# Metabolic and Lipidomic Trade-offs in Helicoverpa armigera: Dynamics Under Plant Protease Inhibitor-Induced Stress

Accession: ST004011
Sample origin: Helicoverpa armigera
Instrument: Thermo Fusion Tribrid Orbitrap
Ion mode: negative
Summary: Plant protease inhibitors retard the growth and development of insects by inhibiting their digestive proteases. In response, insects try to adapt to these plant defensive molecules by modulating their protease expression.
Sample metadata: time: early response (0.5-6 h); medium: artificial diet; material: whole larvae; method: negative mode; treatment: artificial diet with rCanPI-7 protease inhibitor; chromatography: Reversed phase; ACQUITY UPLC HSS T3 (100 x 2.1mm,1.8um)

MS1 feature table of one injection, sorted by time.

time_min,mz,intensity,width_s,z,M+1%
17.61,690.346,9.7e3,16,-,-
17.64,783.834,7.0e4,70,-,-
17.64,952.802,5.1e4,25,-,-
17.64,947.787,2.0e4,56,-,-
17.64,987.298,1.6e4,36,1,69
17.64,520.934,1.1e4,40,-,-
17.67,884.815,5.4e4,29,-,-
17.67,1185.744,2.2e4,20,-,-
17.67,1151.750,2.1e4,20,1,77
17.67,919.311,1.9e4,29,1,72
17.67,851.323,1.9e4,27,1,74
17.67,1029.778,1.2e4,22,-,-
17.67,1017.775,1.1e4,11,-,-
17.70,987.796,5.0e4,27,-,-
17.70,1156.765,3.9e4,24,-,-
17.70,749.341,1.6e4,36,-,-
17.70,1157.267,1.5e4,18,-,-
17.70,885.316,1.5e4,41,-,-
17.70,715.348,1.5e4,41,-,-
17.70,1123.273,1.3e4,22,-,-
17.70,409.097,1.2e4,15,-,-
17.70,750.839,1.2e4,34,-,-
17.70,756.826,1.1e4,18,-,-
17.70,679.850,1.1e4,18,-,-
17.73,1050.768,1.8e4,52,-,-
17.73,783.335,1.7e4,31,-,-
17.73,639.858,1.5e4,40,-,-
17.73,954.801,1.5e4,16,-,-
17.73,1022.290,1.5e4,20,-,-
17.73,886.815,1.2e4,36,-,-
17.73,707.845,1.1e4,9,-,-
17.77,1192.258,1.1e4,13,-,-
17.80,1089.279,1.3e4,34,-,-
17.80,520.934,1.3e4,9,-,-
17.80,452.942,1.2e4,67,-,-
